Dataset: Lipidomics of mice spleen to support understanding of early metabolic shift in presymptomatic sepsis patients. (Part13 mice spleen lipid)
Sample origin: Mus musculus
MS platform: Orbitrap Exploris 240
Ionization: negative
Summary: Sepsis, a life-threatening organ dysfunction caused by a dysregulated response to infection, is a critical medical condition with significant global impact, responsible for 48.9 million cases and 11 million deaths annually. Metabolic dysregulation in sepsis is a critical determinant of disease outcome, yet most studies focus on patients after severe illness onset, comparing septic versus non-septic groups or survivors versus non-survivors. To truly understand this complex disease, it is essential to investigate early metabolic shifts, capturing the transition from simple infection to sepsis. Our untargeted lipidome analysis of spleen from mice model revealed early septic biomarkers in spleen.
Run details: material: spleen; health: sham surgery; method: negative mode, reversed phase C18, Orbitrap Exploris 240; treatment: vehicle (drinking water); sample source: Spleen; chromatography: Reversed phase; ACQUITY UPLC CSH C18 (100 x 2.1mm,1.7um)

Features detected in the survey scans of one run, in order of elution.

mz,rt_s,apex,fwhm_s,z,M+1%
683.966,145,1.4e5,3,-,-
691.996,145,1.3e5,4,-,-
711.071,145,1.2e5,5,-,-
693.995,145,1.2e5,3,-,-
670.028,146,7.5e5,4,1,65
660.000,146,4.7e5,5,1,62
373.045,146,1.4e5,4,-,-
225.897,148,1.3e5,29,-,-
210.950,149,6.5e5,31,-,-
229.920,149,1.3e5,30,-,-
547.092,150,2.9e5,8,1,37
566.017,150,1.4e5,5,1,41
204.974,150,1.3e5,27,-,-
419.180,152,4.2e5,4,1,25
221.025,152,2.3e5,30,-,-
205.840,154,3.7e5,28,-,-
232.764,155,1.5e5,38,-,-
607.059,156,4.6e5,4,1,39
625.984,156,2.0e5,4,1,38
615.955,156,1.7e5,5,1,55
341.049,157,2.7e5,30,-,-
504.128,158,2.3e5,5,1,25
468.150,158,2.2e5,5,1,27
547.092,158,1.3e5,5,1,32
671.099,160,2.7e5,5,1,57
215.868,161,2.9e5,29,-,-
465.304,162,8.7e5,5,1,30
207.837,162,4.1e5,29,-,-
419.180,168,3.8e5,5,1,30
661.997,168,1.7e5,7,-,-
651.103,168,5.6e5,5,1,48
670.028,168,4.1e5,5,1,52
680.057,168,2.3e5,5,1,51
257.819,168,1.8e5,28,-,-
261.892,168,1.5e5,28,-,-
502.138,168,1.3e5,29,-,-
219.845,169,7.2e5,29,-,-
221.842,169,4.7e5,29,-,-
217.866,169,1.9e5,28,-,-
299.002,170,2.2e5,29,-,-
255.822,170,1.9e5,28,-,-
229.874,170,1.4e5,29,-,-
493.242,171,2.4e5,30,1,32
209.834,171,1.5e5,28,-,-
773.990,173,6.4e5,8,-,-
770.130,173,2.9e5,7,1,60
771.992,174,1.1e6,8,-,-
769.995,174,8.3e5,8,1,62
796.028,174,6.6e5,8,-,-
749.043,174,5.6e5,8,1,44
759.022,174,4.5e5,8,1,74
732.023,174,4.2e5,8,-,-
741.135,174,3.0e5,7,-,-
805.058,174,2.5e5,8,-,-
767.053,174,2.4e5,8,-,-
201.071,174,2.1e5,6,-,-
775.988,174,2.0e5,6,-,-
794.030,174,8.7e5,8,-,-
203.074,174,4.6e5,5,-,-
742.052,174,4.0e5,9,1,72
794.110,174,3.1e5,6,1,57
1333.206,174,2.3e5,6,-,-
507.121,174,1.7e5,6,-,-
775.105,175,6.7e5,7,1,58
757.026,175,6.4e5,8,-,-
709.078,175,3.8e5,5,1,69
697.127,175,3.7e5,8,1,54
738.083,175,3.5e5,6,-,-
739.082,175,3.3e5,5,1,73
1270.229,175,3.0e5,5,1,89
227.493,175,2.7e5,5,-,-
315.058,175,2.1e5,5,-,-
798.026,175,2.0e5,9,-,-
1307.205,175,1.8e5,6,-,-
241.056,176,1.0e6,4,-,-
298.047,176,9.5e5,5,-,-
224.027,176,6.8e5,5,-,-
299.043,176,6.2e5,5,-,-
740.012,176,6.1e5,8,1,50
225.025,176,5.7e5,5,-,-
636.151,176,5.5e5,5,1,65
680.158,176,5.0e5,4,-,-
317.072,176,4.5e5,4,-,-
699.124,176,4.4e5,6,1,52
804.058,176,4.1e5,8,-,-
769.129,176,3.9e5,8,-,-
390.096,176,3.4e5,3,-,-
689.137,176,3.3e5,5,1,61
433.102,176,3.0e5,5,-,-
359.083,176,2.4e5,3,-,-
502.859,176,2.2e5,14,-,-
255.770,176,2.1e5,6,-,-
767.154,176,2.1e5,8,-,-
769.049,176,1.5e5,8,-,-
635.149,176,7.9e5,5,-,-
772.992,176,6.2e5,8,-,-
793.110,176,4.5e5,7,-,-
699.049,176,3.9e5,5,-,-
822.063,176,2.5e5,7,1,53
701.046,176,2.0e5,6,-,-
